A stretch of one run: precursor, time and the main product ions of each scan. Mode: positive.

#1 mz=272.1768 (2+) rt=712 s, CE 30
# Big peaks (over 20%)
55.055, 60.081, 69.070, 83.086, 85.028, 88.039, 95.085, 97.101, 162.112, 447.253
# Mid-size peaks (5 to 20%)
57.070, 67.055, 71.086, 81.070, 90.055, 109.101, 111.117, 121.101, 130.086, 144.102, 144.567, 148.596, 151.575, 155.605, 157.575, 162.612, 183.635, 192.614, 199.621, 235.632, 242.640, 419.220, 433.234, 461.268, 475.284, 487.283

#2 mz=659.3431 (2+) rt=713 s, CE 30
# Big peaks (over 20%)
102.067, 110.036, 133.086, 149.023, 177.112, 184.044, 193.049, 206.057, 237.076, 385.091, 429.117
# Mid-size peaks (5 to 20%)
103.039, 110.538, 117.091, 124.080, 131.070, 146.094, 155.099, 162.031, 168.107, 194.053, 199.125, 206.559, 221.138, 243.151, 281.102, 283.175, 325.128, 341.065, 359.076, 386.095, 430.121, 473.144, 517.169, 641.824, 872.540

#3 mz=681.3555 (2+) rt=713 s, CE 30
# Big peaks (over 20%)
102.067, 110.036, 133.086, 149.023, 177.112, 184.044, 193.049, 206.057, 237.076, 385.091, 429.117
# Mid-size peaks (5 to 20%)
110.538, 113.060, 117.091, 124.080, 131.070, 146.094, 155.099, 162.031, 168.107, 194.053, 199.125, 206.559, 221.138, 243.151, 281.102, 325.128, 341.065, 359.076, 386.095, 430.120, 473.144, 517.170, 663.837, 672.842, 916.568

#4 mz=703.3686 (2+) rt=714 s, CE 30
# Big peaks (over 20%)
110.036, 133.086, 149.023, 177.112, 184.044, 193.049, 206.057, 237.076, 385.091, 429.117
# Mid-size peaks (5 to 20%)
102.067, 103.039, 110.538, 113.060, 117.091, 124.080, 131.070, 146.094, 155.099, 162.031, 175.096, 194.053, 199.125, 206.559, 221.138, 243.152, 281.102, 325.128, 341.065, 386.094, 430.121, 473.144, 517.170, 685.849, 703.370, 960.594

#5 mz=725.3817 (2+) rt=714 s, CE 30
# Big peaks (over 20%)
110.036, 133.086, 149.023, 177.112, 184.044, 193.049, 206.057, 221.138, 237.076, 385.091, 429.118
# Mid-size peaks (5 to 20%)
102.067, 110.538, 113.060, 117.091, 124.081, 131.070, 134.089, 146.094, 155.099, 162.031, 168.107, 194.053, 199.125, 206.559, 229.651, 243.152, 281.102, 325.128, 341.065, 386.095, 430.121, 473.144, 517.169, 716.867, 725.380

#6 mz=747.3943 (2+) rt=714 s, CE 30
# Big peaks (over 20%)
110.036, 133.086, 149.023, 177.112, 184.044, 193.049, 206.057, 237.076, 385.092, 429.118
# Mid-size peaks (5 to 20%)
110.538, 113.060, 117.091, 124.081, 131.070, 134.089, 146.094, 162.031, 168.107, 184.546, 194.053, 199.125, 206.559, 221.138, 229.652, 281.102, 325.128, 341.066, 359.076, 369.154, 386.095, 430.122, 473.144, 517.170, 738.881, 747.396

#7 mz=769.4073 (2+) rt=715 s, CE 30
# Big peaks (over 20%)
110.036, 133.086, 149.023, 177.112, 184.044, 193.049, 206.057, 221.138, 237.076, 385.092, 429.118, 473.144
# Mid-size peaks (5 to 20%)
113.060, 117.091, 124.081, 131.070, 134.089, 146.094, 155.099, 162.031, 175.096, 184.546, 194.053, 199.125, 206.559, 229.651, 243.151, 281.102, 283.175, 325.128, 341.066, 359.076, 386.095, 430.121, 517.170, 769.413

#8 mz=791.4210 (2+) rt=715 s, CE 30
# Big peaks (over 20%)
110.036, 133.086, 149.023, 177.112, 184.044, 193.049, 206.057, 237.076, 385.092, 429.118, 473.144
# Mid-size peaks (5 to 20%)
110.538, 113.060, 117.091, 124.081, 131.070, 134.089, 146.094, 162.031, 175.097, 194.053, 199.125, 206.559, 221.138, 229.652, 243.151, 251.665, 281.102, 325.128, 341.066, 359.076, 386.095, 430.121, 517.171, 782.910, 791.423

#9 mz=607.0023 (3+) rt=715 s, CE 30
# Big peaks (over 20%)
133.086, 149.023, 177.112, 184.044, 193.049, 206.057, 206.559, 237.076, 385.092, 429.118
# Mid-size peaks (5 to 20%)
146.094, 155.099, 162.031, 184.546, 199.125, 221.139, 281.102, 325.128, 386.095, 473.144
# Small peaks (up to 5%)
131.070, 134.089, 168.107, 175.096, 176.075, 194.053, 207.061, 243.152, 283.175, 341.065, 359.076, 369.154, 430.121, 517.170, 805.466, 901.489

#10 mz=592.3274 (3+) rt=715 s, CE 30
# Big peaks (over 20%)
133.086, 177.112, 184.044, 193.049, 206.057, 206.559, 385.092
# Mid-size peaks (5 to 20%)
124.081, 149.023, 162.031, 180.102, 184.546, 199.125, 221.138, 237.076, 303.170, 429.118, 473.144
# Small peaks (up to 5%)
131.070, 134.089, 146.093, 155.099, 175.096, 176.075, 194.053, 207.061, 243.151, 272.096, 281.102, 283.175, 325.128, 341.066, 369.154, 386.095, 430.121, 517.171

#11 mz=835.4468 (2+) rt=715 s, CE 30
# Big peaks (over 20%)
133.086, 149.023, 177.112, 184.044, 193.049, 206.057, 206.559, 237.076, 385.092, 429.118, 473.144, 835.451
# Mid-size peaks (5 to 20%)
117.091, 124.081, 131.070, 146.093, 162.031, 168.107, 175.097, 184.546, 194.053, 199.125, 221.138, 229.652, 243.151, 251.665, 265.164, 281.102, 325.128, 341.065, 359.077, 386.095, 430.121, 517.169, 826.936, 827.436

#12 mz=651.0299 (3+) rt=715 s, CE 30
# Big peaks (over 20%)
149.023, 177.112, 184.044, 193.049, 206.057, 206.559, 237.076, 385.092, 429.118
# Mid-size peaks (5 to 20%)
146.094, 155.099, 162.031, 168.107, 184.546, 199.125, 207.061, 221.138, 243.151, 281.102, 325.128, 386.095, 430.121, 473.144, 517.170
# Small peaks (up to 5%)
175.096, 176.075, 194.053, 219.065, 229.652, 251.665, 265.164, 272.096, 283.175, 341.066, 359.077, 369.154

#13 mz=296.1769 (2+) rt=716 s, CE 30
# Big peaks (over 20%)
60.081, 85.028
# Mid-size peaks (5 to 20%)
67.055, 79.054, 81.070, 88.039, 91.054, 93.070, 95.085, 105.070, 107.085, 109.101, 117.070, 119.085, 121.101, 131.085, 133.101, 135.117, 144.102, 145.101, 162.112, 235.667, 256.154, 296.178
# Small peaks (up to 5%)
55.055, 69.070, 130.086, 147.117, 159.117, 167.604, 173.132, 175.148, 180.612, 193.620, 200.627, 327.232

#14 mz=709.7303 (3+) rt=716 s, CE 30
# Big peaks (over 20%)
149.023, 177.112, 184.044, 193.049, 206.057, 206.559, 237.076, 385.092, 429.118
# Mid-size peaks (5 to 20%)
155.099, 162.031, 168.107, 184.546, 194.053, 199.125, 207.061, 221.139, 243.151, 265.164, 281.102, 325.128, 341.066, 386.095, 430.121, 473.144, 517.170
# Small peaks (up to 5%)
175.096, 176.075, 190.120, 219.065, 229.652, 251.664, 283.174, 359.076, 369.154, 474.148

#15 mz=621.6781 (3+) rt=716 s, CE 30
# Big peaks (over 20%)
133.086, 177.112, 184.044, 193.049, 206.057, 206.559, 385.092
# Mid-size peaks (5 to 20%)
149.023, 162.031, 184.546, 199.125, 207.062, 221.138, 237.076, 281.102, 429.118, 473.144
# Small peaks (up to 5%)
131.070, 134.089, 146.094, 155.099, 168.107, 175.096, 194.053, 229.652, 243.151, 272.096, 283.175, 325.128, 341.065, 359.075, 369.154, 386.095, 430.122, 474.147, 517.170

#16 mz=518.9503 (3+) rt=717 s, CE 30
# Big peaks (over 20%)
133.086, 184.044, 206.057, 206.559
# Mid-size peaks (5 to 20%)
110.036, 149.023, 162.031, 177.112, 184.546, 193.049, 207.060, 221.138, 237.075, 325.129, 369.154, 385.091, 386.096, 429.116, 473.144
# Small peaks (up to 5%)
124.080, 131.070, 146.094, 155.099, 194.052, 199.125, 272.097, 281.101, 299.061, 341.065, 347.142, 359.076, 387.097, 391.169, 430.120, 474.147, 517.169

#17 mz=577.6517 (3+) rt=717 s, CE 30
# Big peaks (over 20%)
133.086, 184.044, 206.057, 206.559
# Mid-size peaks (5 to 20%)
124.080, 149.023, 162.031, 177.112, 184.546, 193.049, 207.061, 221.138, 237.076, 385.092, 429.118, 473.144
# Small peaks (up to 5%)
131.070, 134.089, 146.094, 155.099, 168.107, 175.096, 199.125, 219.066, 243.151, 272.096, 281.102, 283.175, 325.129, 341.065, 359.075, 369.154, 386.094, 413.181, 430.120, 517.171

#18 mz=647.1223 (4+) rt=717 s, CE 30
# Big peaks (over 20%)
184.044, 193.049, 206.057, 206.559
# Mid-size peaks (5 to 20%)
184.546, 199.125, 221.138, 237.076, 281.102, 325.128, 385.092, 429.118, 473.144
# Small peaks (up to 5%)
190.120, 194.053, 198.089, 207.062, 207.638, 219.065, 229.652, 243.152, 251.664, 265.165, 272.097, 273.678, 283.175, 309.191, 341.064, 353.218, 359.075, 369.154, 386.096, 413.178, 430.122, 474.146, 517.169

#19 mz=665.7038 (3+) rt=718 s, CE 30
# Big peaks (over 20%)
177.112, 184.044, 193.049, 206.057, 206.559, 385.092
# Mid-size peaks (5 to 20%)
146.094, 149.023, 155.099, 162.031, 168.107, 175.096, 184.546, 199.125, 207.063, 221.139, 237.076, 281.102, 325.128, 369.155, 429.118, 473.144
# Small peaks (up to 5%)
176.076, 190.120, 194.052, 219.066, 229.651, 243.151, 265.164, 272.098, 283.175, 341.066, 386.096, 430.122, 474.149, 517.171

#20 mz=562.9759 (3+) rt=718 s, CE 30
# Big peaks (over 20%)
133.086, 184.044, 193.049, 206.057, 206.559
# Mid-size peaks (5 to 20%)
124.081, 149.023, 162.031, 177.112, 184.546, 221.139, 237.076, 385.092, 386.096, 429.119, 473.144
# Small peaks (up to 5%)
117.091, 131.070, 146.094, 155.099, 162.533, 175.096, 194.053, 199.126, 207.061, 219.065, 243.152, 272.097, 281.101, 325.128, 341.066, 359.076, 369.155, 430.122, 474.148, 517.170

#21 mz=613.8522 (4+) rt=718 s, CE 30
# Big peaks (over 20%)
177.112, 184.044, 193.049, 206.057, 206.559
# Mid-size peaks (5 to 20%)
199.125, 221.139, 237.076, 281.102, 385.092, 429.118, 473.144
# Small peaks (up to 5%)
175.097, 176.076, 178.115, 184.546, 190.120, 194.053, 207.061, 219.065, 221.640, 229.651, 235.060, 243.152, 265.164, 272.095, 283.175, 309.192, 325.129, 327.201, 359.076, 369.155, 386.097, 430.121, 474.147, 517.169

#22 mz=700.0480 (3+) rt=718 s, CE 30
# Big peaks (over 20%)
149.023, 177.112, 184.044, 193.049, 206.057, 206.559, 385.092
# Mid-size peaks (5 to 20%)
146.094, 155.099, 162.031, 175.096, 176.075, 184.546, 199.125, 207.062, 221.138, 237.076, 243.151, 281.102, 325.128, 369.154, 386.094, 429.118, 473.145
# Small peaks (up to 5%)
168.107, 190.120, 194.053, 198.089, 219.065, 265.164, 283.174, 341.067, 359.076, 430.121, 517.169, 700.048

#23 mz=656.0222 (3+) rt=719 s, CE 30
# Big peaks (over 20%)
177.112, 184.044, 193.049, 206.057, 206.559
# Mid-size peaks (5 to 20%)
146.094, 149.023, 155.099, 162.031, 168.107, 175.096, 184.546, 199.125, 207.062, 221.138, 237.076, 281.102, 325.128, 385.092, 429.118, 473.144
# Small peaks (up to 5%)
176.075, 190.120, 194.052, 198.088, 219.065, 219.123, 243.152, 265.164, 272.097, 283.176, 341.066, 369.155, 386.095, 430.122, 517.170

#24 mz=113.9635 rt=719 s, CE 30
# Big peaks (over 20%)
53.391, 68.784, 70.219, 97.424

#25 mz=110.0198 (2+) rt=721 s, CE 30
# Big peaks (over 20%)
58.168, 100.789, 119.934, 134.450, 175.781, 191.383, 193.939, 201.187

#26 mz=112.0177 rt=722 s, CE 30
# Big peaks (over 20%)
50.946, 57.123, 72.228, 72.755, 74.587, 76.665, 84.441, 84.731, 90.058, 97.424

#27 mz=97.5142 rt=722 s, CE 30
# Big peaks (over 20%)
55.935, 56.943, 72.938, 87.004, 90.948
# Mid-size peaks (5 to 20%)
55.018, 55.055, 57.935, 67.055, 70.066, 79.055, 96.009

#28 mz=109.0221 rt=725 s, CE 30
# Big peaks (over 20%)
68.076, 69.030, 78.087, 81.718, 91.458, 97.426

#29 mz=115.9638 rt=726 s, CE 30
# Big peaks (over 20%)
70.681, 70.685, 84.092

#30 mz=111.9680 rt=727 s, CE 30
# Big peaks (over 20%)
52.332, 52.844, 68.796, 80.696, 97.423, 108.980

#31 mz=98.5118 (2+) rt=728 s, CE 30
# Big peaks (over 20%)
56.943, 57.935, 72.938, 81.070, 87.004, 90.948, 113.964, 131.974
# Mid-size peaks (5 to 20%)
54.721, 55.055, 55.935, 59.602, 63.219, 67.106, 68.788, 68.792, 71.050, 79.054, 87.505, 88.004, 96.009, 97.009, 98.512, 115.964, 116.972, 131.536, 154.990

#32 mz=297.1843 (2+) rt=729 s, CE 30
# Big peaks (over 20%)
60.081, 67.055, 81.070, 85.028, 95.085, 236.675
# Mid-size peaks (5 to 20%)
55.055, 57.070, 69.070, 79.055, 83.086, 88.039, 91.054, 93.069, 97.101, 105.070, 107.086, 109.101, 117.070, 119.085, 121.101, 130.086, 131.086, 133.101, 144.102, 147.116, 149.133, 154.596, 162.112, 167.604, 173.604, 187.620, 194.627, 201.636, 256.154, 297.185

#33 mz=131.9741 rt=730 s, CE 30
# Big peaks (over 20%)
51.047, 72.937, 88.004, 89.002, 97.010, 115.964, 131.973

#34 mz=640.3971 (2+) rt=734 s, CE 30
# Big peaks (over 20%)
89.060, 133.086, 206.057, 302.078, 355.263, 373.273, 409.182, 427.192, 871.501
# Mid-size peaks (5 to 20%)
101.060, 102.067, 110.036, 117.091, 124.080, 149.023, 177.112, 184.044, 193.049, 206.559, 221.138, 237.076, 302.580, 337.253, 356.266, 374.277, 385.091, 407.166, 410.185, 445.203, 463.213, 835.480, 836.482, 853.490, 854.492, 872.505
# Small peaks (up to 5%)
213.163

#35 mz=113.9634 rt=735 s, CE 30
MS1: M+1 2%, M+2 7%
# Big peaks (over 20%)
61.081, 72.460, 73.422, 73.711, 86.436

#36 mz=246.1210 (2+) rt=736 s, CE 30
# Big peaks (over 20%)
234.613, 235.115, 246.121
# Mid-size peaks (5 to 20%)
55.055, 81.070, 83.086, 91.054, 93.070, 95.085, 105.070, 107.086, 116.972, 119.086, 121.101, 131.086, 147.117, 159.117, 179.558, 186.567, 187.574, 191.066, 193.574, 199.148, 200.582, 202.130, 206.582, 208.883, 225.609, 226.893, 235.614, 239.179, 243.619, 254.202
# Small peaks (up to 5%)
67.055, 69.070, 180.059

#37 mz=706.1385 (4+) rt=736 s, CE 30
# Big peaks (over 20%)
206.057, 237.076, 302.079, 302.580, 385.092, 429.118
# Mid-size peaks (5 to 20%)
194.053, 199.125, 206.559, 207.064, 221.139, 229.652, 243.151, 265.165, 280.065, 281.102, 283.175, 303.082, 325.129, 386.095, 398.100, 399.105, 473.144, 577.133, 578.136, 621.160, 622.163, 665.187, 706.143, 871.497, 935.180, 935.507, 935.837
# Small peaks (up to 5%)
251.664, 369.155, 871.157

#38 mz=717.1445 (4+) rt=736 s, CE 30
# Big peaks (over 20%)
206.057, 237.076, 302.079, 302.580, 385.092
# Mid-size peaks (5 to 20%)
199.125, 206.559, 207.063, 221.138, 243.151, 280.065, 281.102, 303.082, 325.128, 386.095, 398.100, 399.108, 429.118, 473.144, 577.134, 621.160, 665.188
# Small peaks (up to 5%)
219.065, 229.652, 265.164, 280.566, 283.174, 306.280, 341.066, 369.155, 398.601, 411.109, 578.140, 622.169, 886.514, 950.181

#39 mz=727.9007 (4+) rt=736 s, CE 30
# Big peaks (over 20%)
206.057, 206.559, 221.138, 237.076, 302.079, 302.580, 385.092, 429.118
# Mid-size peaks (5 to 20%)
207.064, 229.652, 238.079, 243.152, 265.164, 280.065, 281.102, 283.174, 303.081, 325.128, 341.066, 369.156, 386.096, 398.099, 399.107, 430.120, 473.144, 577.134, 578.143, 621.161, 622.167, 665.190, 723.900, 964.854
# Small peaks (up to 5%)
219.064, 251.664, 724.149, 900.843

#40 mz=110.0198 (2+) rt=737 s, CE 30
# Big peaks (over 20%)
68.250, 69.040, 78.974, 82.520, 86.795, 96.046, 97.421, 97.426, 102.920, 187.288, 220.195

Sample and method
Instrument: Thermo Scientific Q Exactive Plus
